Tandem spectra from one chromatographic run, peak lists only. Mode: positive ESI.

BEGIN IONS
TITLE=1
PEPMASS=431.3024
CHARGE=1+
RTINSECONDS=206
230.1658 59
229.1623 999
228.1501 50
227.1467 65
217.1624 268
216.1502 56
215.1468 177
203.1467 183
109.1012 36
97.1013 36
95.0856 32
91.0212 41
83.0857 40
77.0058 31
END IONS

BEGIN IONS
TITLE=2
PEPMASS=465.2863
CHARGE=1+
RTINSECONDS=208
263.1466 158
251.1466 290
249.1309 93
239.1468 249
238.1342 88
237.1310 999
230.1658 30
229.1624 373
227.1468 188
215.1468 108
203.1469 29
191.0890 55
177.0735 136
163.0578 30
END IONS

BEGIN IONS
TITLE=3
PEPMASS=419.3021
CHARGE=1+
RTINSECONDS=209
229.1623 331
218.1657 53
217.1624 999
216.1507 54
215.1469 83
204.1501 42
203.1467 238
111.1169 33
97.1013 54
91.0213 40
83.0857 47
77.0058 61
71.0859 38
69.0702 45
END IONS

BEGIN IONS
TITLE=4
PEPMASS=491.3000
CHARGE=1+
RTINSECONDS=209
275.1462 67
264.1499 90
263.1465 999
253.1630 201
252.1497 71
251.1466 447
250.1344 63
249.1309 106
242.1658 77
241.1624 898
239.1474 86
230.1657 83
229.1624 882
217.1626 69
END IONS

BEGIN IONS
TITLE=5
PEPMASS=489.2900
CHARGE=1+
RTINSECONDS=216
273.1312 64
261.1310 212
259.1154 25
253.1622 141
250.1340 58
249.1309 999
241.1623 402
237.1310 138
229.1623 102
217.1627 50
189.0735 74
175.0578 87
163.0578 52
161.0421 31
END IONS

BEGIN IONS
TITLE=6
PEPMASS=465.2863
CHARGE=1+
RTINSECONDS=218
250.1343 71
249.1309 999
237.1310 267
231.1206 22
229.1623 174
217.1624 248
203.0886 21
189.0733 85
175.0578 96
163.0578 58
161.0421 47
149.0422 29
83.0857 31
69.0702 26
END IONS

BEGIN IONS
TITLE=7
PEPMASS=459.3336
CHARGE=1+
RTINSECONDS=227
255.1776 36
244.1814 60
243.1779 999
241.1622 47
231.1780 311
229.1623 163
217.1624 197
123.1170 34
119.0856 87
109.1013 34
97.1013 46
95.0856 33
83.0857 40
69.0702 39
END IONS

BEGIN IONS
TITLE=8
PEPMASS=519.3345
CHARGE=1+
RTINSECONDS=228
302.2686 41
289.1618 98
279.1784 42
277.1620 335
267.1778 312
266.1661 49
265.1625 517
264.1496 83
263.1464 122
256.1811 87
255.1779 999
253.1626 98
243.1779 297
231.1782 92
END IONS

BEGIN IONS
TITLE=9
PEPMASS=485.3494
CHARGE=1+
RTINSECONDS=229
268.1815 37
267.1776 56
256.1812 95
255.1778 999
244.1813 66
243.1779 865
231.1780 409
123.1169 41
109.1012 49
97.1012 41
95.0856 42
83.0857 34
77.0057 40
69.0702 37
END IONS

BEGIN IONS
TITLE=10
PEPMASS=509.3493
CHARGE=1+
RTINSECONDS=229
279.1777 27
268.1814 31
267.1777 311
256.1811 91
255.1778 999
243.1779 135
109.1013 24
END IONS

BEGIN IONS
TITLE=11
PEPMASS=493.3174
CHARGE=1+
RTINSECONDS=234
277.1619 35
264.1496 87
263.1462 999
255.1776 59
252.1496 32
251.1464 366
243.1777 200
231.1778 170
203.0888 59
189.0732 89
177.0734 53
175.0577 62
163.0578 61
83.0857 38
END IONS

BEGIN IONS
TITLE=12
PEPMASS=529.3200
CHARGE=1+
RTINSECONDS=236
299.1472 376
287.1472 269
286.1348 80
279.1772 267
275.1463 999
273.1301 99
267.1776 589
263.1463 979
255.1776 395
251.1465 168
243.1775 183
231.1778 243
189.0731 119
175.0578 75
END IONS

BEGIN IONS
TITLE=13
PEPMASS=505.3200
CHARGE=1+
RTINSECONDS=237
276.1508 77
275.1463 999
264.1505 68
263.1462 914
262.2159 72
257.1934 61
255.1776 313
251.1465 273
248.2012 76
243.1777 334
231.1779 194
203.0890 58
189.0734 93
175.0577 112
END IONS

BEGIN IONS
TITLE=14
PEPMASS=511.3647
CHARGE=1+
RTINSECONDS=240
281.1941 160
279.1775 48
270.1968 68
269.1934 999
268.1811 48
267.1776 93
257.1937 246
256.1815 43
255.1777 198
244.1816 53
243.1778 585
123.1152 50
109.0996 51
95.0840 47
END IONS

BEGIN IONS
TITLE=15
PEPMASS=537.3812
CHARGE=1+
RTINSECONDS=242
293.1940 26
282.1971 31
281.1936 157
280.1806 22
279.1775 28
270.1968 118
269.1933 999
268.1821 39
267.1777 52
257.1935 86
123.1169 21
END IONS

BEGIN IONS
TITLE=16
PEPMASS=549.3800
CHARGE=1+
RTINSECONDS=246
305.1947 50
294.1977 43
293.1933 378
291.1779 43
282.1967 107
281.1931 999
280.1808 46
279.1779 59
270.1966 85
269.1933 582
258.1969 36
257.1935 179
245.1931 37
109.1013 32
END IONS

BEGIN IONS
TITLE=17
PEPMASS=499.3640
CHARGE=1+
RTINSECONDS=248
281.1930 34
270.1967 66
269.1933 999
267.1777 32
257.1934 231
255.1777 142
245.1934 193
243.1778 64
231.1779 119
123.1169 44
109.1012 46
97.1012 29
95.0856 44
77.0057 29
END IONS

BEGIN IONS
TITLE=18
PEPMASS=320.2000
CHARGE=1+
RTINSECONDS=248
320.2010 339
302.1555 90
292.1693 42
280.1790 105
279.1758 999
278.1552 39
274.1586 37
175.0580 40
161.0419 34
109.1014 30
95.0855 37
83.0856 29
81.0701 35
69.0702 33
END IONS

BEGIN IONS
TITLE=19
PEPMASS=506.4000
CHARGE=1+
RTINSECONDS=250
277.1614 75
274.2169 43
269.1917 52
265.1631 35
263.2195 85
262.2164 999
258.1976 32
257.1932 346
251.2206 70
250.2166 818
246.1974 39
245.1934 276
238.2175 46
69.0705 35
END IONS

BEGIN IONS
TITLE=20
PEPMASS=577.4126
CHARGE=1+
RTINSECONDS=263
319.2091 232
308.2119 89
307.2087 691
305.1931 55
296.2122 118
295.2086 999
293.1938 48
284.2131 97
283.2089 671
281.1937 60
271.2090 344
259.2093 112
109.1012 55
95.0854 49
END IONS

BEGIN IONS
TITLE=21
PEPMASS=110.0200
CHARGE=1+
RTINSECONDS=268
97.0095 31
96.0094 104
90.9478 28
88.0043 62
87.0042 999
86.0065 33
77.9989 81
72.9374 31
END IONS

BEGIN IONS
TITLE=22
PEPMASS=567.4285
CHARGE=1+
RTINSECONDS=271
309.2254 140
308.2120 49
307.2087 51
298.2277 85
297.2244 999
296.2123 41
295.2087 60
285.2266 45
283.2088 76
272.2126 31
271.2090 260
259.2094 34
109.1012 35
95.0855 39
END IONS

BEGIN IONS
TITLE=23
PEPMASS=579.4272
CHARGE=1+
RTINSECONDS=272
321.2257 173
320.2119 46
309.2250 217
308.2123 52
307.2087 89
298.2276 94
297.2244 999
296.2124 44
295.2086 134
285.2256 75
284.2125 61
283.2089 418
271.2088 76
95.0855 47
END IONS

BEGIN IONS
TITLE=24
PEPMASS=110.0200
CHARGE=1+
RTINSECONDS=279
97.0096 34
96.0093 102
90.9477 26
88.0042 57
87.0041 999
86.0065 36
77.9989 76
72.9373 27
END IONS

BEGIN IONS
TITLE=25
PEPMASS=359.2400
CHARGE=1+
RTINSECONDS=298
359.2413 999
185.1327 46
173.1324 44
171.1171 46
159.1171 52
157.1012 57
145.1012 57
133.1013 44
131.0855 46
119.0856 60
109.1011 59
105.0700 65
95.0856 68
81.0700 50
END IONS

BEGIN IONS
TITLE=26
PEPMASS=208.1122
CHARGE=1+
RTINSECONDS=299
208.1122 231
165.1137 25
162.0075 42
150.0661 57
143.9969 376
125.9863 163
120.9809 79
102.9703 219
84.9598 999
END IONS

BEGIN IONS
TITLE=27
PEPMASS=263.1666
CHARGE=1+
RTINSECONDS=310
263.1671 985
249.1468 69
248.1433 999
235.1356 53
234.1279 114
222.1277 87
216.8999 62
208.1119 111
182.0969 44
109.1014 43
95.0856 54
84.9601 58
81.0702 44
56.9653 50
END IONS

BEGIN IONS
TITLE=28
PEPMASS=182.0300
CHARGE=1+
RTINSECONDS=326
159.9694 141
159.0175 119
141.9587 116
141.0064 127
137.0020 57
136.0012 867
131.9744 318
118.9915 81
117.9905 999
116.9721 82
113.9638 801
99.9797 75
72.9373 72
58.9539 73
END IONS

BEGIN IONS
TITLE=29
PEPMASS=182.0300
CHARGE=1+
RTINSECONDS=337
159.9690 78
159.0171 96
141.9587 71
141.0067 90
140.0819 43
137.0027 53
136.0012 819
131.9744 185
118.9915 41
117.9905 999
116.9718 67
113.9638 417
99.9799 98
58.9538 68
END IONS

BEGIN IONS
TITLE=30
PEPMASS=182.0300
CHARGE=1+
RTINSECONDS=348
159.9689 126
159.0180 100
141.9586 100
141.0063 126
139.9878 73
136.0011 867
135.0078 81
131.9743 273
117.9904 999
116.9720 113
113.9638 611
99.9799 88
84.9598 73
58.9538 83
END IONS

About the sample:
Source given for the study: environmental samples
MS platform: Q Exactive
Preparation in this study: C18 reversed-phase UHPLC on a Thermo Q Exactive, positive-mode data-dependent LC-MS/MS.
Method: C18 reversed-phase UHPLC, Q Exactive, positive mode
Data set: EMP 500 Metabolomics
